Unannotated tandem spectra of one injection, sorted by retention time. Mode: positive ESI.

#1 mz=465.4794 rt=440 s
189.010:17 191.027:7 193.003:7 207.019:11 216.974:6 225.077:12 234.989:85 236.009:6 237.024:8 252.997:28 254.075:6 275.087:10 296.116:7 299.171:7 303.022:10 320.976:23 338.942:13 343.065:18 361.020:48 362.090:11 379.048:18 380.086:6 393.208:7 405.148:11 420.037:9 423.150:6 428.107:7 445.300:8 446.236:30 446.468:7 447.098:100 447.316:25 447.855:19 448.137:11 449.039:17 457.149:6

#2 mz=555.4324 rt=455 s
171.051:9 261.199:13 335.235:20 343.076:16 423.329:10 425.168:19 426.153:9 442.011:11 467.118:12 468.010:15 469.567:13 474.877:13 477.119:11 484.016:14 493.071:13 493.244:14 495.105:10 496.242:22 496.830:13 508.995:21 510.131:19 511.192:100 518.179:12 519.291:19 521.451:10 522.086:16 526.103:16 527.088:12 528.046:9 531.075:12 535.862:15 536.171:21 537.089:30 537.326:23 538.244:15 546.772:9

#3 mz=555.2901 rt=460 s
317.156:31 349.078:28 361.235:25 363.971:25 372.117:21 375.085:24 377.022:26 389.116:23 409.204:32 423.251:47 424.138:25 425.199:28 435.158:23 449.174:35 466.207:22 467.363:47 477.211:30 496.006:21 505.262:21 505.775:21 510.066:81 510.930:24 511.190:100 512.131:28 513.252:26 517.585:40 519.257:31 520.120:22 525.040:26 526.040:60 527.050:37 535.995:21 536.187:36 536.952:36 537.271:46 548.180:26

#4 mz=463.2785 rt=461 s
235.032:3 239.022:29 247.093:7 265.172:8 289.028:5 333.037:6 337.339:4 349.133:4 351.084:45 352.101:9 359.128:43 360.103:7 377.117:19 378.128:6 411.117:3 416.991:5 425.267:5 432.208:7 443.300:5 444.152:6 444.360:4 445.203:100 446.218:17 447.123:5 454.255:9

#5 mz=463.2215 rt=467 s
216.994:18 245.030:3 247.038:7 263.046:4 351.106:5 359.106:6 375.106:14 377.160:5 407.251:4 425.290:3 427.331:6 443.258:19 444.157:5 445.231:100 446.224:21 447.226:3 454.207:9 454.734:4

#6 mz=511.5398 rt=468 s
185.116:19 219.147:14 225.133:38 269.015:22 285.053:15 298.958:15 321.272:14 323.022:15 344.080:19 351.086:16 361.147:14 367.042:16 369.154:31 373.046:15 387.158:16 398.114:18 405.143:21 420.022:21 437.002:22 449.135:45 453.149:33 455.358:33 461.070:20 465.215:14 467.143:100 468.039:23 468.218:21 476.223:19 477.182:19 480.710:19 481.016:14 492.155:36 492.879:36 493.144:51 494.162:55 495.219:29

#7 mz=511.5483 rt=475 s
181.045:23 210.084:24 256.085:27 265.084:25 268.991:32 282.742:25 286.094:30 330.182:35 341.960:45 376.022:18 379.155:36 392.093:20 407.192:27 408.247:31 409.037:29 425.215:35 438.067:26 439.015:52 445.116:19 448.360:18 449.154:18 452.108:22 455.015:18 464.211:21 465.194:27 467.206:97 479.710:23 480.897:19 481.224:30 492.202:49 492.745:18 493.154:100 494.186:40 495.177:39 500.776:24 509.581:18

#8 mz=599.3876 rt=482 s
234.109:22 315.147:13 321.092:18 331.125:17 349.070:18 361.186:17 362.147:12 423.227:30 442.991:14 444.084:15 454.303:13 469.120:15 483.897:12 502.115:15 509.142:78 509.365:13 510.273:78 511.026:15 511.236:17 512.232:15 513.282:19 529.303:11 534.840:40 553.084:12 555.243:100 556.216:45 568.385:14 571.169:17 575.849:13 580.299:31 581.256:44 582.027:12 582.249:26 583.213:18 597.164:67 597.439:26

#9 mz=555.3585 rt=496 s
184.105:31 298.920:29 303.022:16 361.155:26 399.140:14 405.171:14 408.053:12 413.241:14 423.305:20 427.152:12 450.252:21 466.474:14 467.158:32 479.201:15 490.965:17 491.238:16 491.942:20 492.492:16 493.239:53 510.153:15 511.237:100 512.207:14 515.005:19 518.221:12 519.250:24 520.233:23 526.073:42 535.085:30 535.259:18 536.181:45 537.157:30 537.372:36 538.122:34 539.175:20 540.272:12 544.084:31

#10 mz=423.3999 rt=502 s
199.056:19 211.928:24 220.116:12 222.956:21 241.209:19 247.115:27 265.112:28 277.121:40 278.147:12 280.209:16 289.053:24 293.053:24 295.078:96 301.084:13 311.101:30 325.303:19 335.085:12 342.241:38 347.296:21 351.133:98 352.146:12 367.264:43 369.118:53 370.149:50 371.220:22 377.023:39 381.209:12 387.228:22 396.210:14 397.116:22 404.116:35 404.410:13 405.221:31 406.178:25 407.255:100 410.153:16

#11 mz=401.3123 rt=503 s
129.041:11 132.976:3 183.046:6 201.062:100 202.160:6 311.052:20 312.066:4 329.083:28 330.083:6 383.107:7 384.203:3

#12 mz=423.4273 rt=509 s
199.097:22 214.961:14 217.104:16 239.052:24 243.055:14 245.073:17 257.145:15 263.184:12 267.111:20 278.027:16 281.155:18 283.029:13 295.210:39 303.113:15 309.108:22 311.018:14 317.048:18 321.188:21 323.132:25 325.127:32 327.161:19 335.160:29 351.062:27 353.232:22 365.228:13 377.013:16 380.194:16 385.208:17 387.134:18 394.054:15 395.237:14 400.156:21 403.184:56 404.271:61 405.266:100 406.140:41

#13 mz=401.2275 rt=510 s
129.083:9 133.043:14 134.109:5 145.066:9 183.011:7 183.209:5 192.060:6 201.040:100 207.110:8 215.054:4 239.090:8 251.113:5 253.157:4 255.068:6 258.094:10 280.079:4 283.137:10 309.187:4 311.090:30 313.148:6 328.297:5 329.134:26 347.161:4 355.122:5 356.172:7 356.973:5 357.257:8 364.914:4 365.244:5 371.129:5 377.215:6 381.158:24 382.139:14 383.154:40 384.199:9 392.992:6

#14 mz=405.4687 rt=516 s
149.057:3 219.138:4 237.127:31 315.244:5 317.233:7 327.222:14 328.287:6 329.208:4 343.290:3 345.240:100 346.238:31 351.232:16 352.204:3 357.249:9 369.263:28 370.260:7 375.261:18 387.246:77 388.244:17

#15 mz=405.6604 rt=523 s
209.069:5 215.145:5 237.143:33 239.194:6 243.141:10 263.114:5 281.110:12 291.174:6 292.098:5 295.169:5 299.229:9 305.131:9 307.239:5 309.213:5 315.208:6 317.219:9 323.153:11 327.089:11 327.213:5 331.204:6 335.184:14 337.131:6 345.236:100 346.216:12 347.218:8 351.235:18 357.200:11 363.165:7 369.222:31 370.161:6 375.245:19 377.319:5 386.158:8 387.243:100 388.227:16 389.255:7

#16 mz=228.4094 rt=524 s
131.115:48 133.108:55 166.084:38 181.130:100 199.991:50 210.772:58

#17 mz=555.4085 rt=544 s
217.115:13 245.036:12 289.147:14 320.960:14 333.209:16 337.804:14 374.088:14 397.221:13 416.241:23 423.033:22 425.092:12 427.375:12 443.084:14 449.150:15 455.113:15 460.305:23 465.147:12 467.162:13 469.261:18 493.251:42 495.991:18 496.219:17 506.117:13 508.979:18 511.283:56 512.252:18 513.300:14 518.278:24 520.240:12 521.084:12 522.179:25 536.284:27 537.197:100 538.246:30 544.866:25 545.783:25

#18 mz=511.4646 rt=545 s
198.094:27 239.017:26 245.077:27 284.199:18 289.295:50 297.088:25 316.272:19 355.060:26 356.710:19 361.014:31 366.118:29 377.337:29 411.199:18 423.255:52 424.147:23 437.213:21 449.372:25 450.951:23 452.929:19 453.305:22 464.099:31 465.269:45 466.218:36 467.177:100 468.252:32 469.101:23 475.253:24 476.373:26 477.312:58 482.928:22 484.930:22 492.300:45 493.108:49 494.237:27 495.209:57 497.772:22

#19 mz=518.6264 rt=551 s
184.028:100 185.020:6 500.293:70 501.292:23

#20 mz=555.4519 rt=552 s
241.053:12 267.116:6 271.168:13 272.959:7 332.053:9 344.085:13 345.209:8 379.224:9 397.241:8 423.171:13 424.053:6 455.053:10 463.710:8 465.431:7 467.157:16 490.084:7 493.228:14 495.189:11 496.300:7 497.179:100 498.195:14 509.279:10 511.204:25 512.410:7 519.043:9 519.309:6 523.327:11 535.380:18 536.042:9 536.400:5 536.774:8 537.049:9 537.234:5 538.259:13 539.233:9 546.022:7

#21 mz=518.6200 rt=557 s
184.033:100 185.030:5 500.270:93 501.237:15 502.268:5

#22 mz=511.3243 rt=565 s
171.147:31 267.188:17 325.098:17 328.118:30 343.136:37 366.303:21 369.155:30 371.335:23 376.077:22 378.176:33 381.960:20 400.991:21 401.897:23 405.192:33 411.054:39 411.351:20 413.160:31 426.178:20 431.173:20 441.273:39 450.080:31 455.356:18 458.678:24 463.209:18 467.200:100 468.204:43 476.320:21 480.220:19 481.258:32 485.147:26 491.176:28 492.239:69 493.164:46 494.121:26 501.525:21 509.302:27

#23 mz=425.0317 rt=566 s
147.144:7 171.082:17 173.060:5 175.180:5 177.135:5 189.113:4 193.160:5 213.098:5 225.013:7 229.127:8 231.147:11 249.179:10 255.067:5 265.057:4 281.126:10 283.136:8 295.131:5 299.114:5 301.155:8 305.227:7 307.075:5 311.099:5 319.206:14 335.194:5 337.201:6 353.193:9 361.237:6 371.169:4 389.213:100 390.258:17 395.295:7 405.291:24 406.254:10 407.249:43 408.345:6 423.159:37

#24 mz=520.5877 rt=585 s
184.064:100 185.055:6 502.281:85 503.269:23

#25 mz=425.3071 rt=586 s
155.068:6 177.071:5 183.081:9 211.061:32 212.147:7 225.042:5 237.100:4 249.097:5 251.183:20 252.116:5 263.067:13 265.104:11 267.020:6 275.201:9 281.102:4 291.101:6 293.145:70 294.087:5 295.208:5 301.129:14 302.154:4 305.142:6 306.056:5 307.161:6 312.140:4 319.212:31 320.245:22 321.229:4 337.073:5 367.336:4 371.248:9 389.240:100 390.281:29 407.140:9 407.319:8 408.193:8

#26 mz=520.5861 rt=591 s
184.042:100 185.059:4 365.119:4 502.315:85 503.277:30 504.284:3

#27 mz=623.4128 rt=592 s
264.994:17 317.177:15 318.258:14 351.098:23 369.222:17 371.272:12 381.147:11 391.226:10 423.160:100 424.154:14 441.169:26 454.278:11 473.402:11 477.238:50 485.218:19 495.203:62 496.092:11 501.303:18 519.304:27 534.135:10 551.122:77 552.175:16 553.253:10 569.190:74 570.268:22 577.187:13 583.272:10 587.091:11 589.229:11 603.260:11 604.246:27 604.481:13 605.299:68 606.260:12 607.286:10 621.349:14

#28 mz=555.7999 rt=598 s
221.007:23 241.084:16 257.243:13 272.956:35 282.985:13 319.022:18 330.084:16 335.081:18 343.180:32 353.210:12 356.272:20 371.286:56 379.193:23 389.231:16 390.214:13 413.491:19 415.155:98 423.161:14 434.053:13 452.210:20 467.271:30 484.022:12 493.191:23 493.961:19 511.217:100 512.232:20 513.214:16 517.526:14 523.315:13 534.367:12 536.466:27 537.272:66 538.258:40 538.451:22 539.504:12 545.257:15

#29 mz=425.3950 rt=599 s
165.111:14 173.090:4 199.037:4 211.103:4 213.068:4 223.103:5 225.120:4 227.153:7 229.116:9 237.108:6 239.113:6 240.107:3 241.159:9 255.093:5 263.176:4 265.064:11 267.150:3 283.147:29 284.061:4 293.138:10 301.167:5 307.123:4 309.148:5 319.151:6 320.188:4 323.104:6 325.188:3 337.226:4 369.232:6 389.258:13 390.268:7 396.253:4 406.148:4 407.263:100 408.247:25 409.286:10

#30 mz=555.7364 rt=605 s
156.085:9 225.030:14 237.085:8 263.209:9 271.234:11 275.069:11 279.095:31 297.147:9 303.116:8 319.258:10 339.215:12 345.307:9 357.336:9 375.338:9 387.321:10 395.103:11 397.187:9 409.476:18 415.248:21 423.342:11 429.085:11 435.163:13 437.296:13 451.358:14 467.204:12 487.460:9 501.193:9 503.440:20 511.184:40 511.391:17 513.241:9 521.449:100 537.280:33 537.991:8 539.384:68 546.195:14

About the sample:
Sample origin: Fungi
MS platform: amaZon X
Preparation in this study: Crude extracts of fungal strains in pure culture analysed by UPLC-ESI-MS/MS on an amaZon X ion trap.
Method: UPLC-ESI-MS/MS, amaZon X
Setting: root endosphere isolate
Material: crude extract of pure fungal culture
Project: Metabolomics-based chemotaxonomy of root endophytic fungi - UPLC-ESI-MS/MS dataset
